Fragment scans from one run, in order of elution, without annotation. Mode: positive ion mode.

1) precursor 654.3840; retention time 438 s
| peak_mz | norm. int. |
| ---: | ---: |
| 134.060 | 999 |
| 152.070 | 574 |
| 219.140 | 162 |
| 237.147 | 157 |
| 388.213 | 150 |
| 654.385 | 149 |
| 153.074 | 83 |
| 249.191 | 72 |
| 209.116 | 63 |
| 389.219 | 59 |
| 238.146 | 52 |
| 191.154 | 50 |
| 173.133 | 49 |
| 247.177 | 48 |
| 219.127 | 48 |
| 249.180 | 46 |
| 535.140 | 38 |
| 201.126 | 37 |
| 601.396 | 37 |
| 637.326 | 37 |
| 293.217 | 35 |
| 201.164 | 34 |
| 199.113 | 33 |
| 449.314 | 33 |
| 187.151 | 32 |
| 275.200 | 32 |
| 486.319 | 31 |
| 233.120 | 29 |
| 157.097 | 29 |
| 276.231 | 29 |
| 320.217 | 29 |
| 337.190 | 29 |
| 613.443 | 29 |
| 116.049 | 28 |
| 467.326 | 28 |
| 467.307 | 27 |

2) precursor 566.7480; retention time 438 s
| peak_mz | norm. int. |
| ---: | ---: |
| 134.061 | 999 |
| 189.171 | 153 |
| 219.139 | 150 |
| 152.070 | 88 |
| 525.346 | 82 |
| 106.066 | 74 |
| 133.106 | 56 |
| 333.085 | 56 |
| 462.351 | 51 |
| 405.084 | 48 |
| 480.651 | 48 |
| 201.123 | 47 |
| 241.078 | 46 |
| 366.283 | 42 |
| 298.186 | 41 |
| 315.137 | 41 |
| 115.037 | 40 |
| 97.036 | 38 |
| 175.120 | 37 |
| 322.169 | 37 |
| 425.206 | 37 |
| 505.168 | 37 |
| 521.179 | 37 |
| 229.119 | 36 |
| 440.206 | 33 |
| 453.217 | 33 |

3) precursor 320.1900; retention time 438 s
| peak_mz | norm. int. |
| ---: | ---: |
| 122.114 | 999 |
| 155.017 | 863 |
| 251.130 | 851 |
| 205.113 | 777 |
| 177.159 | 740 |
| 280.193 | 691 |
| 279.094 | 567 |
| 270.043 | 530 |
| 119.081 | 468 |
| 263.159 | 468 |
| 105.072 | 444 |
| 181.087 | 432 |
| 246.141 | 407 |
| 290.133 | 407 |
| 138.107 | 395 |
| 183.087 | 382 |
| 288.169 | 345 |
| 303.157 | 333 |
| 219.118 | 321 |
| 93.070 | 308 |
| 147.078 | 308 |
| 202.128 | 308 |
| 109.097 | 296 |
| 177.124 | 296 |
| 197.101 | 296 |
| 247.146 | 296 |
| 279.134 | 296 |
| 81.070 | 284 |
| 120.084 | 284 |
| 151.117 | 284 |
| 238.103 | 284 |
| 261.178 | 284 |
| 147.858 | 271 |
| 171.069 | 271 |
| 245.197 | 271 |
| 246.201 | 271 |

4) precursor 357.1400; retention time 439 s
| peak_mz | norm. int. |
| ---: | ---: |
| 218.799 | 999 |
| 271.168 | 880 |
| 339.209 | 797 |
| 287.081 | 713 |
| 339.186 | 522 |
| 271.180 | 459 |
| 316.183 | 452 |
| 288.229 | 428 |
| 234.875 | 404 |
| 138.069 | 392 |
| 249.115 | 392 |
| 316.202 | 381 |
| 169.105 | 357 |
| 247.140 | 357 |
| 165.168 | 297 |
| 187.036 | 273 |
| 235.144 | 273 |
| 339.159 | 273 |
| 340.212 | 273 |
| 195.099 | 262 |
| 322.184 | 262 |
| 324.080 | 262 |
| 110.102 | 250 |
| 131.087 | 250 |
| 137.017 | 250 |
| 196.055 | 250 |
| 211.140 | 250 |
| 239.154 | 250 |
| 242.126 | 250 |
| 317.108 | 250 |
| 321.201 | 250 |
| 94.067 | 238 |
| 125.020 | 238 |
| 163.071 | 238 |
| 251.141 | 238 |
| 276.037 | 238 |

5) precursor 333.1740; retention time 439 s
| peak_mz | norm. int. |
| ---: | ---: |
| 230.143 | 999 |
| 333.170 | 989 |
| 169.083 | 977 |
| 235.171 | 977 |
| 228.120 | 799 |
| 275.157 | 777 |
| 309.156 | 777 |
| 228.931 | 755 |
| 184.004 | 732 |
| 286.179 | 710 |
| 247.057 | 666 |
| 136.088 | 621 |
| 270.207 | 621 |
| 290.205 | 555 |
| 292.259 | 555 |
| 293.226 | 555 |
| 315.199 | 555 |
| 315.229 | 555 |
| 199.113 | 533 |
| 149.098 | 510 |
| 274.218 | 510 |
| 221.083 | 488 |
| 231.067 | 488 |
| 269.189 | 488 |
| 276.188 | 488 |
| 187.150 | 466 |
| 241.164 | 466 |
| 247.133 | 466 |
| 203.106 | 444 |
| 209.211 | 444 |
| 220.086 | 444 |
| 221.141 | 444 |
| 236.060 | 444 |
| 273.209 | 444 |
| 292.183 | 444 |
| 315.122 | 444 |

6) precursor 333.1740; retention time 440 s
| peak_mz | norm. int. |
| ---: | ---: |
| 333.175 | 999 |
| 224.039 | 556 |
| 121.065 | 525 |
| 292.222 | 515 |
| 251.103 | 494 |
| 207.116 | 484 |
| 223.113 | 443 |
| 188.162 | 402 |
| 95.094 | 391 |
| 231.135 | 361 |
| 169.140 | 330 |
| 199.044 | 330 |
| 287.166 | 319 |
| 316.218 | 309 |
| 287.066 | 288 |
| 251.196 | 268 |
| 252.072 | 268 |
| 269.194 | 268 |
| 96.078 | 247 |
| 147.113 | 247 |
| 152.108 | 247 |
| 161.097 | 247 |
| 180.137 | 227 |
| 205.052 | 227 |
| 236.119 | 227 |
| 246.102 | 227 |
| 147.084 | 216 |
| 265.140 | 216 |
| 97.100 | 206 |
| 119.084 | 206 |
| 181.104 | 206 |
| 251.141 | 206 |
| 287.254 | 206 |
| 330.975 | 206 |
| 202.141 | 196 |
| 252.174 | 196 |

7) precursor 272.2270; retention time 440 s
| peak_mz | norm. int. |
| ---: | ---: |
| 104.072 | 999 |
| 216.087 | 512 |
| 191.043 | 391 |
| 105.073 | 371 |
| 186.132 | 295 |
| 211.080 | 282 |
| 135.078 | 250 |
| 157.108 | 250 |
| 148.096 | 243 |
| 230.132 | 243 |
| 79.052 | 237 |
| 254.163 | 237 |
| 81.070 | 230 |
| 156.086 | 205 |
| 182.114 | 205 |
| 228.240 | 192 |
| 141.098 | 186 |
| 57.067 | 167 |
| 172.120 | 160 |
| 175.133 | 160 |
| 214.163 | 160 |
| 230.155 | 160 |
| 256.264 | 160 |
| 189.076 | 154 |
| 231.135 | 154 |
| 255.112 | 147 |
| 83.090 | 141 |
| 105.083 | 141 |
| 213.167 | 141 |
| 67.045 | 134 |
| 102.056 | 134 |
| 169.101 | 134 |
| 174.017 | 134 |
| 179.081 | 134 |
| 199.152 | 134 |
| 227.109 | 134 |

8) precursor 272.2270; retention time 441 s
| peak_mz | norm. int. |
| ---: | ---: |
| 104.071 | 999 |
| 188.155 | 731 |
| 104.076 | 544 |
| 242.195 | 485 |
| 131.012 | 421 |
| 131.095 | 336 |
| 120.090 | 246 |
| 257.203 | 246 |
| 188.140 | 220 |
| 211.115 | 213 |
| 174.013 | 207 |
| 255.195 | 201 |
| 208.113 | 194 |
| 58.072 | 188 |
| 209.131 | 181 |
| 147.080 | 175 |
| 100.081 | 168 |
| 93.977 | 162 |
| 132.047 | 155 |
| 184.115 | 155 |
| 186.125 | 155 |
| 93.076 | 149 |
| 155.082 | 142 |
| 175.143 | 142 |
| 201.146 | 142 |
| 157.058 | 136 |
| 186.144 | 136 |
| 216.050 | 136 |
| 220.997 | 136 |
| 226.125 | 136 |
| 259.142 | 136 |
| 59.066 | 129 |
| 93.069 | 129 |
| 106.116 | 129 |
| 109.105 | 129 |
| 147.097 | 129 |

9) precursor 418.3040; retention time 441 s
| peak_mz | norm. int. |
| ---: | ---: |
| 112.111 | 999 |
| 307.225 | 126 |
| 235.143 | 54 |
| 418.299 | 54 |
| 113.118 | 45 |
| 319.167 | 36 |
| 305.212 | 28 |
| 309.257 | 26 |
| 327.158 | 26 |
| 113.109 | 25 |
| 161.141 | 25 |
| 289.208 | 24 |
| 83.084 | 23 |
| 150.055 | 23 |
| 236.299 | 23 |
| 171.119 | 21 |
| 289.226 | 21 |
| 243.914 | 20 |

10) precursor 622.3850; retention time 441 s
| peak_mz | norm. int. |
| ---: | ---: |
| 134.059 | 999 |
| 152.073 | 599 |
| 435.331 | 322 |
| 508.143 | 237 |
| 622.379 | 220 |
| 540.204 | 210 |
| 594.824 | 204 |
| 580.162 | 194 |
| 453.330 | 191 |
| 422.193 | 181 |
| 475.229 | 171 |
| 91.060 | 168 |
| 604.395 | 165 |
| 159.121 | 161 |
| 435.315 | 161 |
| 153.073 | 151 |
| 181.963 | 122 |
| 606.407 | 108 |
| 335.168 | 102 |
| 234.116 | 99 |
| 321.125 | 95 |
| 481.283 | 92 |
| 540.972 | 92 |
| 197.139 | 89 |
| 620.093 | 89 |
| 135.125 | 85 |
| 225.167 | 85 |
| 248.178 | 85 |
| 453.297 | 84 |
| 313.071 | 82 |
| 360.148 | 82 |
| 408.340 | 82 |
| 409.207 | 82 |
| 436.341 | 82 |
| 556.263 | 82 |
| 144.074 | 79 |

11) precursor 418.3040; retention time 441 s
| peak_mz | norm. int. |
| ---: | ---: |
| 112.113 | 999 |
| 307.221 | 68 |
| 87.062 | 62 |
| 113.116 | 55 |
| 225.155 | 41 |
| 358.047 | 36 |
| 382.150 | 36 |
| 254.106 | 32 |
| 308.247 | 32 |
| 303.156 | 29 |
| 377.214 | 29 |
| 293.184 | 28 |
| 319.247 | 27 |
| 336.105 | 26 |
| 374.149 | 23 |
| 84.092 | 22 |
| 190.162 | 22 |
| 279.975 | 22 |
| 359.264 | 22 |
| 379.226 | 22 |
| 169.102 | 21 |
| 225.072 | 21 |
| 316.176 | 21 |
| 319.068 | 21 |

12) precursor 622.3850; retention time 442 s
| peak_mz | norm. int. |
| ---: | ---: |
| 152.073 | 999 |
| 134.060 | 619 |
| 492.947 | 274 |
| 130.049 | 265 |
| 453.359 | 261 |
| 284.230 | 252 |
| 555.346 | 177 |
| 81.070 | 168 |
| 219.055 | 164 |
| 494.299 | 164 |
| 152.058 | 146 |
| 409.192 | 146 |
| 305.140 | 141 |
| 418.331 | 141 |
| 347.196 | 137 |
| 505.271 | 137 |
| 227.142 | 133 |
| 582.138 | 133 |
| 615.272 | 133 |
| 504.305 | 128 |
| 191.189 | 124 |
| 177.130 | 119 |
| 523.095 | 119 |
| 209.132 | 115 |
| 343.163 | 115 |
| 580.956 | 115 |
| 303.156 | 110 |
| 459.097 | 110 |
| 500.696 | 110 |
| 593.272 | 110 |
| 264.171 | 106 |
| 271.200 | 106 |
| 406.172 | 106 |
| 555.165 | 106 |
| 559.323 | 106 |
| 562.364 | 106 |

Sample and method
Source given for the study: cover crops
Study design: Root exudates of about 19 cover crop species were profiled by untapped LC-MS/MS in data-dependent acquisition mode. Each species has about three replicates, alongside pooled QC and blank samples. The design supports comparing exudate profiles between species.
Preparation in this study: Root exudates analyzed by UPLC coupled to Xevo G2-XS Q-TOF mass spectrometer in fast DDA mode.
Material: root exudate
Study: CoverCrop RootExudates LCMS/MS DDA
